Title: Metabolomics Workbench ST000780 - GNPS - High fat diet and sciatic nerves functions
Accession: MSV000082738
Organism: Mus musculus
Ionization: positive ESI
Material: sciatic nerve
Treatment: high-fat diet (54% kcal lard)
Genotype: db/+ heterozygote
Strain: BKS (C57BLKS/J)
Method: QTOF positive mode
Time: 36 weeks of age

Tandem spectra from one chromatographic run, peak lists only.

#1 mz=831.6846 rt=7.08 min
(831.690,100)  (603.533,25)  (744.552,23)  (184.073,22)  (813.680,5)  (646.583,3)  (651.641,2)  (467.362,2)  (669.658,2)  (810.600,1)  (773.588,1)  (772.562,1)  (633.634,1)  (648.573,1)  (786.595,1)  (604.538,1)  (185.076,1)  (265.273,1)  (659.588,1)

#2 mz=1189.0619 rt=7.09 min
(1183.722,100)  (1183.388,99)  (1120.360,34)  (1120.696,32)  (1177.714,10)  (1173.264,10)  (1178.050,9)  (289.151,9)  (993.651,9)  (937.112,9)  (1050.194,9)  (1184.056,8)  (1087.675,8)  (1123.729,7)  (1189.066,7)  (1087.343,7)  (1173.765,7)  (1050.699,6)  (614.331,5)  (1139.371,5)  (1124.229,5)  (1014.571,5)  (1139.703,5)  (887.573,4)  (588.318,4)  (994.152,4)  (937.614,4)  (713.397,4)  (902.479,3)  (716.374,3)  (831.033,3)  (803.405,3)  (1121.028,3)  (1177.387,3)  (1161.632,3)  (402.234,3)

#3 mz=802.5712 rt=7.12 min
(802.575,100)  (413.306,23)  (390.276,12)  (661.555,11)  (767.620,8)  (785.631,5)  (415.322,5)  (744.578,5)  (603.533,5)  (640.620,3)  (605.569,2)  (587.557,2)  (184.074,2)  (536.313,2)  (388.260,2)  (784.561,1)  (622.598,1)  (387.289,1)  (389.308,1)  (784.653,1)  (292.297,1)  (653.557,1)  (604.572,1)  (262.251,1)

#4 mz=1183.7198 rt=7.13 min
(1183.720,100)  (1120.699,36)  (1121.033,16)  (1178.053,12)  (786.605,9)  (1173.763,9)  (289.151,8)  (1120.365,8)  (1050.195,7)  (937.617,7)  (937.113,6)  (760.594,6)  (1123.729,6)  (1173.256,6)  (1050.691,5)  (993.651,5)  (994.154,5)  (1087.677,5)  (887.575,5)  (1177.721,5)  (1124.223,5)  (787.603,4)  (1087.338,4)  (1140.042,4)  (713.396,3)  (588.311,3)  (1178.397,3)  (902.471,3)  (1139.715,3)  (1124.725,3)  (831.027,3)  (1178.367,3)  (1014.557,3)  (727.426,3)  (1174.266,2)  (803.415,2)

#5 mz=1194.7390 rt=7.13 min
(1183.386,100)  (1183.721,94)  (1120.694,41)  (1120.361,37)  (1173.261,12)  (1177.710,11)  (1189.060,11)  (289.151,10)  (1050.194,10)  (1189.398,10)  (1178.046,9)  (1087.674,9)  (937.107,9)  (1087.339,9)  (1173.761,9)  (1184.053,9)  (993.652,8)  (1123.725,8)  (1139.703,7)  (614.331,6)  (1124.230,6)  (1139.366,6)  (1050.697,5)  (1014.561,5)  (588.312,4)  (803.403,4)  (713.399,4)  (994.155,4)  (887.577,4)  (937.607,4)  (902.474,4)  (402.233,3)  (831.033,3)  (716.372,3)  (1177.381,3)  (1015.555,3)

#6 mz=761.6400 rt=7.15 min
(184.074,100)  (185.077,36)  (759.145,8)  (125.001,5)  (86.098,2)  (599.578,2)

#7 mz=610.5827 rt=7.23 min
(592.564,100)  (575.493,55)  (610.577,55)  (264.269,40)  (574.552,27)  (338.278,17)  (312.262,15)  (339.281,14)  (593.504,11)  (562.552,11)  (59.063,9)  (311.260,8)  (313.265,8)  (252.268,8)  (337.274,7)  (282.282,5)  (534.537,2)

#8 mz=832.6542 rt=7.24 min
(774.599,100)  (647.597,79)  (184.074,13)  (574.554,3)

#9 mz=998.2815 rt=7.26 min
(998.286,100)  (355.070,21)  (371.103,20)  (445.119,12)  (429.089,11)  (503.108,7)  (281.050,7)  (341.017,5)  (963.231,4)  (963.263,4)  (519.142,3)  (725.159,2)  (266.997,2)  (297.082,1)  (221.083,1)  (223.067,1)  (995.072,1)  (741.188,1)  (324.979,1)  (359.025,1)  (995.036,1)  (963.328,1)  (947.201,1)  (147.068,1)  (415.042,1)

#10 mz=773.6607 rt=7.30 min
(755.620,100)  (593.569,49)  (575.558,43)  (264.269,16)  (265.273,12)  (592.566,9)  (563.558,9)  (574.555,9)  (184.074,6)  (577.574,6)  (611.580,5)  (252.269,3)

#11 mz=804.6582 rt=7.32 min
(746.603,100)  (184.074,16)  (804.659,11)  (417.336,3)

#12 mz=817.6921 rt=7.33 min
(759.633,100)  (817.680,30)  (184.074,25)  (782.639,23)  (800.650,18)  (730.563,13)  (620.591,8)  (602.576,4)  (638.596,3)  (729.556,2)  (340.292,2)  (619.585,2)

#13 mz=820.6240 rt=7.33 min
(820.620,100)  (762.596,21)  (184.073,18)  (679.567,5)  (635.585,3)

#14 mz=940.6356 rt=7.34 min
(746.604,100)  (940.629,21)  (184.073,11)

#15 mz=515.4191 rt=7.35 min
(515.417,100)  (329.209,40)  (143.015,30)  (227.176,13)  (115.033,11)  (161.028,9)  (55.023,7)  (222.793,6)  (222.899,6)  (229.749,4)  (193.819,2)

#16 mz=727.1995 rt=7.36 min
(339.289,100)  (390.279,42)  (587.538,30)  (462.293,20)  (586.530,16)  (340.293,11)  (279.113,8)  (388.261,7)  (271.199,5)  (292.302,4)  (223.044,3)  (340.282,3)  (393.293,3)  (585.509,3)  (343.093,2)  (336.254,2)  (265.255,2)  (587.501,2)

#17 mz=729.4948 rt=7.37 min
(339.288,100)  (390.275,95)  (340.291,90)  (391.279,89)  (588.539,85)  (463.301,18)  (711.549,17)  (462.297,15)  (587.537,14)  (292.300,8)  (293.303,7)  (305.284,7)  (306.287,7)  (265.253,6)  (727.222,6)  (465.316,6)  (266.256,5)  (464.312,5)  (308.294,4)  (570.530,4)  (135.117,4)  (309.298,4)  (121.102,3)  (247.242,3)  (95.087,2)  (447.305,2)  (248.245,2)  (149.132,2)  (287.273,2)  (338.210,2)  (288.276,2)

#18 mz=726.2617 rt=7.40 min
(339.289,100)  (585.525,57)  (388.259,47)  (337.276,21)  (708.570,20)  (390.270,15)  (462.292,13)  (683.500,10)  (546.512,8)  (390.294,6)  (335.262,6)  (420.314,5)  (602.586,4)  (264.267,3)  (420.327,3)  (308.297,2)

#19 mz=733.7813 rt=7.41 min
(184.073,100)  (592.548,55)  (342.300,18)  (341.295,16)  (591.557,12)  (343.301,10)  (185.078,10)  (340.294,9)  (590.550,9)  (314.277,8)  (313.274,7)  (393.286,7)  (394.289,7)  (392.284,6)  (391.281,4)  (339.288,3)  (124.998,3)

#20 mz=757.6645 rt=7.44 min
(739.623,100)  (577.573,55)  (264.268,23)  (265.272,18)  (559.562,18)  (576.569,10)  (595.584,8)  (558.557,4)  (561.578,3)  (282.279,3)  (547.563,3)  (252.268,2)  (283.282,2)

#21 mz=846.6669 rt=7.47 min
(661.609,100)  (788.614,34)  (184.074,4)

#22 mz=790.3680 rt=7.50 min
(184.073,100)  (185.076,37)  (605.549,16)  (186.078,14)  (788.085,7)  (125.000,4)  (264.268,2)

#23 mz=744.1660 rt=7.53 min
(603.531,100)  (184.072,31)  (313.274,18)  (537.516,12)  (340.292,11)  (602.579,10)  (404.306,8)  (564.545,8)  (339.290,7)  (575.542,6)  (726.605,5)  (165.159,4)  (542.078,4)  (264.272,4)  (726.579,4)  (629.534,3)  (589.573,3)  (537.538,3)  (341.299,2)

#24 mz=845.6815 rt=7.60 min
(660.600,100)  (845.680,37)  (828.684,24)  (666.633,22)  (787.666,21)  (605.551,13)  (746.569,11)  (785.515,10)  (665.628,10)  (648.624,10)  (659.596,8)  (184.074,8)  (683.641,8)  (787.602,5)  (596.600,5)  (647.618,4)  (664.629,3)  (661.609,3)  (578.587,3)

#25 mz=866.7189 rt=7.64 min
(866.712,100)  (790.651,16)  (628.600,6)  (184.073,5)  (808.664,5)  (681.576,2)  (262.050,2)  (59.062,2)  (610.588,2)  (185.077,1)  (264.269,1)  (646.610,1)  (262.253,1)

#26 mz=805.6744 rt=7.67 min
(805.676,100)  (184.074,28)  (626.604,15)  (788.660,12)  (747.608,9)  (608.596,8)  (414.310,6)  (413.305,5)  (664.573,3)  (392.293,3)  (393.297,2)  (643.628,2)  (642.623,1)  (620.565,1)  (606.548,1)  (625.628,1)  (746.601,1)  (641.635,1)  (185.079,1)  (537.315,1)  (803.008,1)  (799.653,1)

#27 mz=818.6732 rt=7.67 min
(760.585,100)  (633.580,88)  (801.663,80)  (639.610,76)  (621.599,43)  (184.073,20)  (638.607,16)  (783.653,13)  (620.595,8)  (656.619,7)  (603.589,5)

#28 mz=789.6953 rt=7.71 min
(184.074,100)  (185.076,38)  (787.089,12)  (627.611,8)  (125.000,6)  (609.599,6)  (186.077,3)  (86.098,2)  (525.376,2)

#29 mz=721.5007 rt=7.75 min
(721.502,100)  (184.074,19)  (606.553,16)  (580.533,6)  (59.063,4)  (185.080,2)  (605.548,2)  (313.276,1)  (579.554,1)  (719.197,1)  (579.525,1)

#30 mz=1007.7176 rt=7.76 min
(813.682,100)  (1007.713,18)  (184.073,12)

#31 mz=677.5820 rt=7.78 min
(677.572,100)  (59.063,22)  (380.291,14)  (379.285,12)  (600.505,9)  (660.519,8)  (381.300,2)  (660.551,2)  (642.578,1)  (600.469,1)  (536.507,1)  (642.530,1)  (261.215,1)  (165.163,1)  (244.211,1)  (405.311,1)  (263.244,1)  (177.165,1)  (675.400,1)  (262.220,1)  (119.084,1)

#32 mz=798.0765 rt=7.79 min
(779.654,100)  (617.605,36)  (262.252,18)  (599.591,13)  (263.256,10)  (780.657,5)  (657.583,4)  (635.619,4)  (264.273,3)  (280.263,3)  (616.611,3)  (618.605,3)  (184.073,3)  (601.608,3)  (598.590,2)  (600.615,2)

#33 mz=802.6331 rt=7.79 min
(784.652,100)  (802.639,84)  (622.604,53)  (604.593,43)  (184.074,22)  (621.601,19)  (603.590,17)  (264.269,13)  (265.272,13)  (620.598,9)  (592.594,9)  (602.586,9)  (640.616,7)  (606.608,6)  (783.650,5)  (266.276,5)  (782.649,4)  (591.589,4)  (253.272,3)  (252.268,3)  (605.604,2)

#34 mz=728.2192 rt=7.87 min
(339.290,100)  (390.276,53)  (587.538,32)  (462.297,9)  (710.575,6)  (710.604,5)  (264.269,5)  (548.544,5)  (337.274,4)  (464.318,3)  (392.283,2)  (265.252,2)

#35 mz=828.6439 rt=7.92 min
(793.672,100)  (811.682,53)  (631.620,35)  (810.671,29)  (648.623,19)  (666.635,16)  (630.612,14)  (613.609,11)  (264.269,10)  (649.630,6)  (265.272,6)  (184.073,4)  (792.669,3)  (629.603,3)  (612.606,3)  (647.614,2)

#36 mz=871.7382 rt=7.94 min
(813.680,100)  (871.737,69)  (184.073,19)  (766.652,18)  (784.663,9)  (795.679,9)  (604.602,7)  (836.684,4)  (264.269,3)  (686.616,3)  (633.626,2)

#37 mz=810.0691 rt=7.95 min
(792.668,100)  (630.617,55)  (264.269,23)  (612.608,19)  (648.628,8)  (282.280,4)  (614.623,3)  (600.607,3)  (252.269,3)

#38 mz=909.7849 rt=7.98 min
(792.670,100)  (810.679,49)  (909.780,45)  (630.618,40)  (264.268,11)  (612.607,9)  (648.627,5)  (491.361,3)  (490.357,2)  (849.628,2)  (794.677,2)

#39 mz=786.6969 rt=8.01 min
(768.660,100)  (606.609,42)  (624.625,15)  (264.269,13)  (265.272,13)  (605.604,12)  (588.598,11)  (604.602,5)  (184.073,5)  (266.276,5)  (587.595,3)  (767.656,2)

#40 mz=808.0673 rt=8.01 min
(628.604,100)  (419.354,75)  (667.602,71)  (790.649,47)  (606.615,46)  (393.296,42)  (264.268,35)  (666.601,34)  (392.293,30)  (415.317,30)  (184.073,30)  (265.268,29)  (416.317,28)  (390.276,23)  (262.251,23)  (646.598,22)  (616.602,15)  (387.284,15)  (646.638,14)  (749.615,14)  (388.296,14)  (421.334,13)  (789.595,12)  (630.603,10)  (604.599,10)  (542.353,10)  (245.231,10)  (667.579,10)  (266.276,10)  (768.630,9)  (768.666,9)  (417.326,9)  (295.324,6)  (421.373,6)  (417.998,6)  (645.628,6)
